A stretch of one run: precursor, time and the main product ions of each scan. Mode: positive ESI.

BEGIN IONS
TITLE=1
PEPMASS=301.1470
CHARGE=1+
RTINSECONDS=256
209.080 6
211.114 100
212.091 17
235.057 5
237.062 4
241.168 29
242.098 5
247.090 20
248.085 4
265.074 29
266.034 5
283.099 24
284.110 7
END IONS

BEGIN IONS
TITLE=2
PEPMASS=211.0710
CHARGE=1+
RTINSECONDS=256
182.029 100
183.056 29
184.190 6
205.045 6
206.069 6
207.102 5
END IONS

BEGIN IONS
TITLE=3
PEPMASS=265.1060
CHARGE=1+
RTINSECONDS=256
237.084 11
247.075 100
248.072 15
END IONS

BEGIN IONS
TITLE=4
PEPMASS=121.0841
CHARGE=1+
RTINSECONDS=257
52.964 6
67.975 6
80.041 53
80.993 6
93.013 86
94.030 100
102.946 9
107.061 11
END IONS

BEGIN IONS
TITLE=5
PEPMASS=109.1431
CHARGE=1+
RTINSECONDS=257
66.975 23
68.088 60
80.969 100
82.014 62
END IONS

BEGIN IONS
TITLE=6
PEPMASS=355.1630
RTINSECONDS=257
163.002 3
210.165 19
213.255 4
222.110 3
238.093 5
242.076 4
254.136 27
255.060 6
280.085 5
288.118 4
306.100 18
307.149 100
308.033 10
309.188 19
310.165 11
311.242 9
318.145 15
319.158 19
325.164 3
326.175 5
327.171 12
336.132 35
337.140 39
338.116 9
END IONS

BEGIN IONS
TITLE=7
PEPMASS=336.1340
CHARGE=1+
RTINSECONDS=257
175.144 4
192.000 4
194.043 3
204.153 8
288.108 6
291.125 6
300.150 37
301.004 5
305.999 3
308.090 5
309.208 4
318.157 100
319.078 33
END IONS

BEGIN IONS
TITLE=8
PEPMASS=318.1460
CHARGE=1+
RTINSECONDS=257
129.059 12
136.071 16
147.054 18
149.025 41
163.077 14
164.094 39
165.142 41
175.056 23
178.003 46
192.140 47
193.141 77
194.146 21
204.014 16
220.104 34
222.107 25
234.117 18
235.011 17
241.994 15
248.112 23
272.132 19
273.075 26
273.962 20
288.205 22
289.138 13
290.129 51
291.147 35
300.181 100
301.061 26
END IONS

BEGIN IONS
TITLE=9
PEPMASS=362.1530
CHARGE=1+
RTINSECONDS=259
204.118 5
222.145 4
230.041 5
236.068 100
236.963 11
246.047 5
248.101 5
256.072 11
260.105 5
262.109 21
268.092 17
274.070 13
284.107 7
288.065 4
291.114 6
292.122 17
302.136 37
303.054 4
316.146 12
319.132 6
320.146 51
321.179 7
326.128 5
334.160 20
335.158 5
343.135 7
344.121 45
345.119 11
END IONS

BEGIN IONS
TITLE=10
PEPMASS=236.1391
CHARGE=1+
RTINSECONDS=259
120.059 35
147.964 13
176.104 100
177.037 11
218.128 5
END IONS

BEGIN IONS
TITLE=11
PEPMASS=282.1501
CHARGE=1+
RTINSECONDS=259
148.059 4
156.095 6
163.137 5
164.026 6
166.179 31
182.069 100
183.024 16
190.152 9
194.090 4
208.106 26
210.062 9
222.165 10
236.927 3
240.001 17
253.017 3
254.091 19
255.135 11
263.131 4
264.048 17
265.214 9
END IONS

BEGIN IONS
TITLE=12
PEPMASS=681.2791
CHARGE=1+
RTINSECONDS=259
268.138 4
286.155 44
287.195 5
311.186 6
339.116 10
343.150 7
368.217 4
378.169 5
396.132 39
397.133 10
414.284 3
493.213 30
494.214 9
511.234 100
512.216 22
567.220 18
568.236 14
606.256 6
663.291 7
END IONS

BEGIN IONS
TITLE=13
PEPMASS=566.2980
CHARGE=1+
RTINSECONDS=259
311.046 5
339.112 13
396.249 17
397.154 18
435.439 4
437.177 9
452.172 5
453.138 24
454.205 4
509.248 7
521.146 6
522.330 3
538.251 100
539.264 32
548.299 66
549.269 16
END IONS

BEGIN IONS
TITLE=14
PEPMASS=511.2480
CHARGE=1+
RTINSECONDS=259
189.069 36
226.128 4
267.826 17
286.155 98
287.090 7
300.064 33
301.239 4
323.160 21
340.216 13
343.125 85
344.017 12
355.074 5
369.117 10
369.794 4
379.115 6
381.082 4
396.139 17
397.157 100
398.130 22
414.187 79
415.446 27
424.204 62
425.300 11
436.219 7
482.161 41
483.740 5
492.219 19
493.331 41
END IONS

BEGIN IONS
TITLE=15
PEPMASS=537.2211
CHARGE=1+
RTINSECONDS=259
210.161 4
220.072 12
238.085 28
300.115 21
301.066 5
323.157 65
324.213 8
351.166 100
352.191 13
367.430 3
440.169 4
480.239 7
508.314 4
509.245 86
510.261 21
519.254 13
520.367 7
END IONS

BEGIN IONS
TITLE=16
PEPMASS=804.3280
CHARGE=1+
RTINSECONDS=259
286.220 14
462.275 23
519.216 51
537.150 16
566.113 15
567.148 13
588.302 43
589.396 15
599.701 19
616.221 16
633.052 18
635.128 13
689.243 23
690.397 19
737.373 16
738.267 28
739.533 14
759.117 13
760.258 23
761.298 16
767.211 18
768.357 61
769.425 46
776.199 50
777.284 15
785.345 54
786.205 100
787.193 79
END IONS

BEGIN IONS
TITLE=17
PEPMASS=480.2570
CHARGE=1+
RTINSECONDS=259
210.161 5
238.086 15
323.226 28
351.180 49
352.093 10
422.269 3
452.226 100
453.235 21
462.344 4
END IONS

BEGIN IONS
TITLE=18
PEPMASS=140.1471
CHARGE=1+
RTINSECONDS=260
84.077 100
95.058 5
96.067 11
97.136 4
111.049 3
112.104 16
123.029 7
END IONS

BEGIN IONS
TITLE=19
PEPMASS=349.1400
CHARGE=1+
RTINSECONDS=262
144.116 4
202.133 10
219.144 3
229.164 100
247.100 7
258.133 4
259.111 4
271.093 17
276.125 19
303.114 3
313.094 6
331.129 73
332.103 76
333.069 4
END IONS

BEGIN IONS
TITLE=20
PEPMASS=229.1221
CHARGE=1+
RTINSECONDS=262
144.127 5
156.105 79
157.094 6
168.110 47
169.079 7
183.123 100
184.096 12
185.118 15
201.132 3
END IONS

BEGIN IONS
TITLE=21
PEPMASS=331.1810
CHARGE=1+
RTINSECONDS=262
170.034 3
202.102 14
212.166 4
228.119 8
229.127 7
230.117 14
240.099 3
241.127 6
253.065 12
254.084 11
258.099 7
267.106 5
269.125 3
270.198 4
271.130 100
272.109 15
283.059 8
283.991 3
285.114 12
286.159 3
295.122 8
296.115 6
301.113 22
302.168 4
313.088 29
314.057 15
END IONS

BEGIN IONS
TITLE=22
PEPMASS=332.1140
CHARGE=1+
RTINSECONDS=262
131.111 26
168.152 5
170.030 5
184.135 6
202.101 100
203.080 19
212.070 7
228.072 6
229.105 8
230.121 42
231.121 8
241.124 6
253.069 9
254.085 9
258.093 10
267.096 6
270.203 5
271.100 79
272.068 26
283.099 10
285.098 15
286.065 6
295.149 8
296.095 7
301.135 19
313.119 39
314.108 22
315.077 5
END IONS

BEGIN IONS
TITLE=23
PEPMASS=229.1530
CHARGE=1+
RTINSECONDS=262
144.078 4
156.039 81
157.072 9
168.134 40
169.079 8
183.080 100
184.144 20
185.109 16
201.044 5
END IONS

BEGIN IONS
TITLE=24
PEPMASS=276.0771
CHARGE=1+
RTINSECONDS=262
130.074 5
132.087 7
144.083 49
156.044 38
168.086 5
186.050 24
186.966 4
199.061 6
216.172 4
240.144 10
246.113 10
258.124 100
258.941 6
END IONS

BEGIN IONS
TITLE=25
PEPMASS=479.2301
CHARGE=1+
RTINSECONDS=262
268.957 4
297.189 8
338.159 4
366.093 18
381.205 3
382.165 13
392.239 12
406.116 6
409.092 4
422.362 3
433.027 4
434.268 12
435.310 6
451.273 100
452.176 32
461.261 56
462.251 16
END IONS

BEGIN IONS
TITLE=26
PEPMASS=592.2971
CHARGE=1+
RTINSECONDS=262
286.135 8
364.190 8
399.200 8
420.133 9
447.100 11
470.221 8
476.102 8
477.114 13
478.072 10
517.322 12
525.170 13
527.181 7
528.008 7
529.055 14
532.238 7
539.162 7
545.161 11
548.287 8
555.358 26
556.289 18
557.263 12
563.195 17
564.281 9
572.554 11
573.253 63
574.213 100
575.216 60
576.277 7
END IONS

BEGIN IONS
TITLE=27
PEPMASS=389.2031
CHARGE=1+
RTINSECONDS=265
245.215 14
323.206 68
324.147 8
353.233 9
371.164 100
372.171 7
END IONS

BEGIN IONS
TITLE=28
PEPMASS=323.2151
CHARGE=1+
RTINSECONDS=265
96.121 9
164.095 78
165.070 9
210.151 69
211.135 5
277.168 100
278.131 22
END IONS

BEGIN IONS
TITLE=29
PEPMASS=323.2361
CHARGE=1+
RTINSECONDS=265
96.135 7
164.103 88
165.127 17
210.133 80
211.119 11
277.176 100
278.154 36
305.187 4
306.186 4
END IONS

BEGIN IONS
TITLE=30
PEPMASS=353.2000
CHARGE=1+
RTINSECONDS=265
196.137 6
210.074 7
236.967 3
239.111 5
240.120 4
244.067 4
255.158 4
289.177 3
294.328 3
305.228 100
306.192 41
307.231 12
308.283 5
310.193 6
318.108 5
323.227 31
324.157 13
325.266 18
326.065 4
334.231 10
335.175 56
336.194 36
END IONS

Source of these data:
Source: Trichophyton erinacei
Instrument: Orbitrap Fusion
Material: culture broth extract
Extract: HP-20 resin, acetone eluate
Medium: Sabouraud dextrose broth
Strain: IMI 101051
Title: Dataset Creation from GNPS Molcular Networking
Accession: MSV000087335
